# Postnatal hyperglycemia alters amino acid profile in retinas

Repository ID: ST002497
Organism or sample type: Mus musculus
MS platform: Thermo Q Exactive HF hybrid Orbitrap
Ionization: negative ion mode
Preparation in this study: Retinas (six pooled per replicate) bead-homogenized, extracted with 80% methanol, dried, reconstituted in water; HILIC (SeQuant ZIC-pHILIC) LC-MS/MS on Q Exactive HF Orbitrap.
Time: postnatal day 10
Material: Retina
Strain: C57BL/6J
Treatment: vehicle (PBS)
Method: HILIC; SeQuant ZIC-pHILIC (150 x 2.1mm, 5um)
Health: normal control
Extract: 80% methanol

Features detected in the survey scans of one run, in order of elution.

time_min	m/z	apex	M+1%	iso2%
0.13	120.069	1.3e5	-	-
0.13	131.034	1.2e5	-	-
0.13	165.040	1.2e5	-	-
0.13	161.044	1.1e5	-	-
0.13	281.248	1.1e5	-	-
0.13	227.201	1.1e5	-	-
0.13	266.089	1.1e5	-	-
0.13	185.117	1.1e5	-	-
0.13	113.047	7.8e4	-	-
0.13	92.046	7.6e4	-	-
0.13	122.084	7.2e4	-	-
0.13	199.075	7.2e4	-	-
0.13	174.098	6.5e4	-	-
0.13	104.999	6.5e4	-	-
0.13	145.097	6.4e4	-	-
0.13	126.055	5.9e4	-	-
0.13	98.966	5.6e4	-	-
0.13	161.008	5.0e4	-	-
0.13	330.999	4.9e4	-	-
0.13	143.034	4.8e4	-	-
0.13	124.000	4.4e4	-	-
0.13	187.096	4.2e4	-	-
0.13	129.018	4.1e4	-	-
0.13	150.055	3.9e4	-	-
0.13	117.026	3.9e4	-	-
0.13	185.081	3.8e4	-	-
0.13	154.056	3.0e4	-	-
0.13	115.058	2.9e4	-	-
0.13	279.232	1.7e4	-	-
0.15	169.097	1.3e5	8	-
0.15	114.935	1.3e5	-	-
0.15	162.018	1.1e5	-	-
0.15	135.044	9.9e4	-	-
0.15	122.023	8.8e4	-	-
0.15	99.044	8.7e4	-	-
0.15	80.011	7.7e4	-	-
0.15	213.185	7.2e4	-	-
0.15	158.126	5.6e4	-	-
0.15	94.029	5.6e4	-	-
0.15	127.075	5.3e4	-	-
0.15	97.028	4.7e4	-	-
0.15	111.008	4.6e4	-	-
0.15	241.217	4.6e4	-	-
0.15	141.091	4.3e4	-	-
0.15	189.030	4.2e4	-	-
0.15	137.023	4.1e4	-	-
0.15	128.070	3.7e4	-	-
0.15	136.039	3.7e4	-	-
0.15	116.079	3.6e4	-	-
0.15	211.133	3.4e4	-	-
0.15	139.039	3.2e4	-	-
0.15	151.039	3.0e4	-	-
0.15	138.018	3.0e4	-	-
0.15	111.044	3.0e4	-	-
0.15	169.122	2.7e4	-	-
0.15	150.001	2.5e4	-	-
0.15	118.029	2.2e4	-	-
0.15	205.159	2.1e4	-	-
0.15	156.065	2.1e4	-	-
0.15	164.034	1.6e4	-	-
0.15	123.007	1.6e4	-	-
0.17	171.019	1.2e5	-	-
0.17	334.896	5.1e4	-	-
0.17	147.019	3.7e4	-	-
0.17	118.917	3.3e4	-	-
0.17	161.034	2.9e4	-	-
0.17	312.011	2.7e4	-	-
0.21	194.905	6.4e4	-	-
0.21	92.020	6.3e4	-	-
0.21	400.867	2.8e4	-	-
0.21	117.927	2.2e4	-	-
0.23	94.996	1.5e4	-	-
0.28	91.005	1.6e4	-	-
0.32	185.082	2.9e4	-	-
0.39	294.903	6.8e4	-	-
0.39	238.127	1.7e4	-	-
0.41	194.939	2.6e4	-	-
0.46	143.035	2.3e4	-	-
0.48	134.059	4.1e4	-	-
0.48	276.931	2.4e4	-	-
0.48	244.905	2.0e4	-	-
0.48	177.041	1.9e4	-	-
0.48	140.977	1.9e4	-	-
0.50	106.020	8.1e4	-	-
0.50	121.028	6.8e4	-	-
0.50	206.949	2.1e4	-	-
0.50	222.914	2.1e4	-	-
0.50	222.813	1.7e4	-	-
0.52	183.051	1.6e4	-	-
0.52	153.041	1.6e4	-	-
0.55	106.060	7.1e4	-	-
0.59	91.038	1.6e4	-	-
0.61	106.059	8.0e4	-	-
0.61	206.046	4.1e4	-	-
0.61	107.055	3.7e4	-	-
0.61	360.888	1.8e4	-	-
0.64	220.935	2.8e4	-	-
0.64	234.932	1.6e4	-	-
0.68	173.956	2.2e4	-	-
0.73	119.035	2.9e4	-	-
